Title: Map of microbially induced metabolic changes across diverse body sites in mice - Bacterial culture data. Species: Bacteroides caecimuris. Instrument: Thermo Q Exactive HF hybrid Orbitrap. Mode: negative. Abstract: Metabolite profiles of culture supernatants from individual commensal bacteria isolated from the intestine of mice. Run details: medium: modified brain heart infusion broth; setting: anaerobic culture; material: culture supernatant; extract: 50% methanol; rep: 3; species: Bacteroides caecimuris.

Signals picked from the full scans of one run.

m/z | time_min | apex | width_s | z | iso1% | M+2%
400.700 | 0.74 | 1.8e4 | 5 | - | - | -
230.868 | 0.74 | 1.8e4 | 7 | - | - | -
180.890 | 0.74 | 1.5e4 | 4 | - | - | -
416.702 | 0.75 | 2.7e4 | 5 | 1 | 44 | -
186.924 | 0.75 | 2.5e4 | 4 | - | - | -
229.936 | 0.75 | 2.1e4 | 8 | - | - | -
140.931 | 0.75 | 1.8e4 | 3 | - | - | -
98.955 | 0.75 | 1.3e4 | 4 | - | - | -
226.829 | 0.76 | 4.9e4 | 5 | - | - | -
316.777 | 0.78 | 6.1e4 | 5 | 1 | 32 | -
275.832 | 0.78 | 5.8e4 | 5 | - | - | -
232.931 | 0.78 | 4.9e4 | 8 | 1 | 14 | 17
217.853 | 0.78 | 4.1e4 | 6 | - | - | -
137.904 | 0.78 | 2.5e4 | 5 | - | - | -
299.775 | 0.78 | 2.3e4 | 6 | 1 | 28 | 8
277.830 | 0.78 | 2.3e4 | 5 | - | - | -
214.858 | 0.78 | 1.7e4 | 6 | - | - | -
256.845 | 0.78 | 1.5e4 | 5 | - | - | -
235.895 | 0.78 | 1.4e4 | 5 | - | - | -
183.897 | 0.79 | 7.7e4 | 5 | - | - | -
185.895 | 0.79 | 3.1e4 | 5 | - | - | -
185.894 | 0.79 | 2.0e4 | 5 | - | - | -
159.868 | 0.79 | 1.6e4 | 3 | - | - | -
206.903 | 0.79 | 1.6e4 | 5 | - | - | -
139.903 | 0.79 | 1.3e4 | 4 | - | - | -
224.802 | 0.80 | 1.3e5 | 5 | - | - | -
173.925 | 0.80 | 1.2e5 | 5 | - | - | -
244.003 | 0.80 | 1.2e5 | 3 | - | - | -
178.880 | 0.80 | 9.5e4 | 4 | - | - | -
61.988 | 0.80 | 9.0e4 | 8 | - | - | -
318.736 | 0.80 | 6.7e4 | 17 | - | - | -
249.807 | 0.80 | 5.8e4 | 4 | - | - | -
157.870 | 0.80 | 4.7e4 | 4 | - | - | -
121.913 | 0.80 | 4.6e4 | 3 | - | - | -
226.801 | 0.80 | 4.5e4 | 5 | - | - | -
151.947 | 0.80 | 4.1e4 | 3 | - | - | -
180.878 | 0.80 | 3.9e4 | 5 | - | - | -
129.936 | 0.80 | 3.5e4 | 3 | - | - | -
93.009 | 0.80 | 2.5e4 | 6 | - | - | -
152.925 | 0.80 | 2.3e4 | 4 | - | - | -
234.831 | 0.80 | 2.2e4 | 3 | - | - | -
161.913 | 0.80 | 2.1e4 | 4 | - | - | -
226.799 | 0.80 | 2.0e4 | 5 | - | - | -
57.975 | 0.80 | 1.9e4 | 5 | - | - | -
98.906 | 0.80 | 1.9e4 | 5 | - | - | -
294.830 | 0.80 | 1.7e4 | 7 | - | - | -
231.032 | 0.80 | 1.7e4 | 4 | - | - | -
228.798 | 0.80 | 1.5e4 | 5 | - | - | -
108.935 | 0.81 | 8.4e4 | 5 | - | - | -
157.872 | 0.81 | 6.7e4 | 5 | - | - | -
138.019 | 0.81 | 5.4e4 | 3 | - | - | -
110.933 | 0.81 | 3.6e4 | 4 | - | - | -
215.001 | 0.81 | 3.0e4 | 4 | - | - | -
159.869 | 0.81 | 2.3e4 | 2 | - | - | -
101.024 | 0.83 | 8.0e4 | 2 | - | - | -
131.071 | 0.83 | 6.7e4 | 2 | - | - | -
125.035 | 0.83 | 5.9e4 | 4 | - | - | -
200.949 | 0.83 | 2.5e4 | 2 | - | - | -
178.050 | 0.83 | 2.0e4 | 5 | - | - | -
106.041 | 0.83 | 1.6e4 | 8 | - | - | -
293.175 | 0.83 | 1.3e4 | 5 | - | - | -
100.926 | 0.84 | 6.5e4 | 3 | - | - | -
189.920 | 0.84 | 5.6e4 | 4 | - | - | -
454.983 | 0.84 | 5.2e4 | 2 | 1 | 16 | -
158.045 | 0.84 | 4.2e4 | 2 | - | - | -
101.941 | 0.84 | 3.6e4 | 8 | - | - | -
97.931 | 0.84 | 3.2e4 | 10 | - | - | -
187.097 | 0.84 | 2.6e4 | 3 | - | - | -
145.931 | 0.84 | 2.4e4 | 4 | - | - | -
118.924 | 0.84 | 1.8e4 | 11 | - | - | -
297.144 | 0.84 | 1.7e4 | 2 | - | - | -
225.112 | 0.84 | 1.7e4 | 7 | - | - | -
83.930 | 0.84 | 1.7e4 | 10 | - | - | -
136.051 | 0.84 | 1.4e4 | 5 | - | - | -
125.024 | 0.85 | 8.6e4 | 3 | - | - | -
140.035 | 0.85 | 5.3e4 | 7 | 1 | 6 | -
329.232 | 0.85 | 5.0e4 | 9 | 1 | 24 | -
117.055 | 0.85 | 4.8e4 | 3 | - | - | -
138.055 | 0.85 | 4.6e4 | 3 | - | - | -
110.024 | 0.85 | 4.1e4 | 6 | - | - | -
171.011 | 0.85 | 3.2e4 | 2 | - | - | -
162.055 | 0.85 | 3.1e4 | 6 | - | - | -
198.058 | 0.85 | 2.6e4 | 2 | - | - | -
214.107 | 0.85 | 2.2e4 | 2 | - | - | -
124.040 | 0.85 | 2.1e4 | 4 | - | - | -
208.097 | 0.85 | 1.7e4 | 3 | - | - | -
235.925 | 0.85 | 1.5e4 | 11 | - | - | -
173.081 | 0.85 | 1.4e4 | 5 | - | - | -
143.034 | 0.87 | 1.3e5 | 7 | 1 | 5 | -
83.025 | 0.87 | 8.4e4 | 4 | - | - | -
113.024 | 0.87 | 3.9e4 | 19 | - | - | -
87.008 | 0.87 | 3.8e4 | 10 | - | - | -
244.847 | 0.88 | 8.4e4 | 5 | - | - | -
115.897 | 0.88 | 2.2e4 | 7 | - | - | -
214.086 | 0.89 | 2.4e4 | 4 | 1 | 12 | -
184.061 | 0.89 | 1.6e4 | 7 | - | - | -
289.972 | 0.89 | 1.5e4 | 4 | - | - | -
100.926 | 0.90 | 4.4e4 | 5 | - | - | -
84.009 | 0.90 | 3.7e4 | 6 | - | - | -
323.097 | 0.90 | 2.9e4 | 3 | - | - | -
153.030 | 0.90 | 1.4e4 | 5 | - | - | -
345.079 | 0.90 | 1.4e4 | 3 | - | - | -
261.977 | 0.90 | 1.3e4 | 3 | - | - | -
109.029 | 0.92 | 8.9e4 | 3 | - | - | -
153.019 | 0.92 | 3.1e4 | 3 | - | - | -
187.097 | 0.92 | 2.7e4 | 4 | - | - | -
245.006 | 0.92 | 2.4e4 | 3 | - | - | -
146.927 | 0.92 | 2.3e4 | 6 | - | - | -
323.882 | 0.92 | 2.1e4 | 4 | - | - | -
305.967 | 0.92 | 2.0e4 | 4 | - | - | -
321.885 | 0.92 | 1.9e4 | 4 | - | - | -
328.957 | 0.92 | 1.6e4 | 4 | - | - | -
197.021 | 0.92 | 1.5e4 | 11 | - | - | -
219.003 | 0.92 | 1.3e4 | 2 | - | - | -
285.909 | 0.92 | 1.3e4 | 4 | - | - | -
114.019 | 0.92 | 1.3e4 | 3 | - | - | -
183.933 | 0.93 | 1.0e5 | 5 | 1 | 3 | -
133.014 | 0.93 | 9.8e4 | 5 | - | - | -
100.926 | 0.93 | 6.0e4 | 5 | 1 | 7 | -
202.964 | 0.93 | 4.5e4 | 4 | - | - | -
171.027 | 0.93 | 3.8e4 | 3 | - | - | -
157.967 | 0.93 | 3.1e4 | 3 | - | - | -
268.079 | 0.93 | 3.1e4 | 2 | - | - | -
300.017 | 0.93 | 2.8e4 | 3 | - | - | -
100.915 | 0.93 | 2.3e4 | 5 | - | - | -
185.962 | 0.93 | 2.2e4 | 5 | - | - | -
283.074 | 0.93 | 1.6e4 | 3 | - | - | -
360.933 | 0.93 | 1.6e4 | 2 | - | - | -
139.944 | 0.93 | 1.4e4 | 9 | - | - | -
394.196 | 0.93 | 1.3e4 | 4 | - | - | -
246.846 | 0.93 | 1.3e4 | 7 | - | - | -
157.930 | 0.93 | 1.3e4 | 3 | - | - | -
244.849 | 0.93 | 1.3e4 | 5 | - | - | -
190.928 | 0.94 | 9.9e4 | 11 | 1 | 3 | 4
83.025 | 0.94 | 7.4e4 | 3 | - | - | -
128.035 | 0.94 | 7.0e4 | 6 | - | - | -
128.959 | 0.94 | 3.9e4 | 10 | - | - | -
201.801 | 0.94 | 3.7e4 | 9 | - | - | -
197.045 | 0.94 | 2.3e4 | 3 | - | - | -
309.144 | 0.94 | 2.3e4 | 5 | - | - | -
193.815 | 0.94 | 2.0e4 | 8 | - | - | -
172.079 | 0.94 | 1.6e4 | 4 | - | - | -
146.938 | 0.95 | 8.4e4 | 11 | - | - | -
131.034 | 0.95 | 7.1e4 | 4 | - | - | -
233.048 | 0.95 | 4.6e4 | 5 | 1 | 11 | -
295.735 | 0.95 | 2.5e4 | 5 | 1 | 13 | -
318.206 | 0.95 | 2.1e4 | 4 | 1 | 18 | -
330.103 | 0.95 | 1.7e4 | 17 | 1 | 16 | -
102.956 | 0.95 | 1.4e4 | 8 | - | - | -
136.891 | 0.97 | 1.2e5 | 34 | - | - | -
297.732 | 0.97 | 3.3e4 | 5 | 1 | 11 | 40
71.014 | 0.97 | 2.6e4 | 6 | - | - | -
243.898 | 0.97 | 2.1e4 | 4 | - | - | -
137.024 | 0.97 | 1.8e4 | 7 | - | - | -
155.011 | 0.97 | 1.7e4 | 5 | - | - | -
182.988 | 0.97 | 1.7e4 | 4 | - | - | -
255.790 | 0.97 | 1.6e4 | 6 | - | - | -
245.896 | 0.97 | 1.4e4 | 4 | - | - | -
232.824 | 0.97 | 1.3e4 | 14 | - | - | -
207.050 | 0.98 | 1.0e5 | 8 | - | - | -
236.816 | 0.98 | 4.7e4 | 11 | - | - | -
135.894 | 0.98 | 4.2e4 | 11 | - | - | -
235.819 | 0.98 | 3.4e4 | 13 | - | - | -
100.914 | 0.98 | 3.1e4 | 5 | - | - | -
253.793 | 0.98 | 3.0e4 | 5 | - | - | -
201.957 | 0.98 | 2.8e4 | 7 | - | - | -
115.897 | 0.98 | 2.6e4 | 5 | - | - | -
155.865 | 0.98 | 2.5e4 | 11 | - | - | -
119.034 | 0.98 | 2.3e4 | 6 | - | - | -
194.905 | 0.98 | 2.1e4 | 11 | - | - | -
124.040 | 0.98 | 2.0e4 | 6 | - | - | -
132.900 | 0.98 | 1.7e4 | 35 | - | - | -
110.998 | 0.98 | 1.5e4 | 2 | - | - | -
163.897 | 0.98 | 1.5e4 | 31 | - | - | -
153.868 | 0.99 | 4.5e4 | 9 | - | - | -
111.041 | 1.00 | 1.5e4 | 13 | - | - | -
61.988 | 1.02 | 4.2e4 | 14 | - | - | -
253.049 | 1.02 | 1.4e4 | 13 | - | - | -
143.951 | 1.03 | 1.9e4 | 6 | - | - | -
171.830 | 1.03 | 1.5e4 | 29 | - | - | -
189.949 | 1.03 | 1.5e4 | 6 | - | - | -
226.829 | 1.03 | 1.3e4 | 33 | - | - | -
188.985 | 1.04 | 6.5e4 | 7 | 1 | 7 | 4
157.011 | 1.04 | 5.0e4 | 7 | 1 | 6 | -
203.001 | 1.04 | 3.8e4 | 8 | 1 | 7 | -
118.004 | 1.04 | 3.7e4 | 7 | - | - | -
110.998 | 1.04 | 2.0e4 | 8 | - | - | -
115.897 | 1.05 | 2.3e4 | 20 | - | - | -
59.013 | 1.05 | 2.2e4 | 6 | - | - | -
167.836 | 1.07 | 6.4e4 | 20 | - | - | -
169.833 | 1.07 | 5.6e4 | 15 | - | - | -
155.873 | 1.07 | 4.7e4 | 11 | - | - | -
169.834 | 1.07 | 2.8e4 | 11 | - | - | -
171.831 | 1.07 | 2.4e4 | 18 | - | - | -
157.872 | 1.07 | 2.2e4 | 8 | - | - | -
359.032 | 1.07 | 1.9e4 | 7 | 1 | 17 | -
172.946 | 1.07 | 1.8e4 | 7 | - | - | -
93.009 | 1.07 | 1.5e4 | 15 | - | - | -
157.871 | 1.07 | 1.3e4 | 11 | - | - | -
247.808 | 1.07 | 1.3e4 | 13 | - | - | -
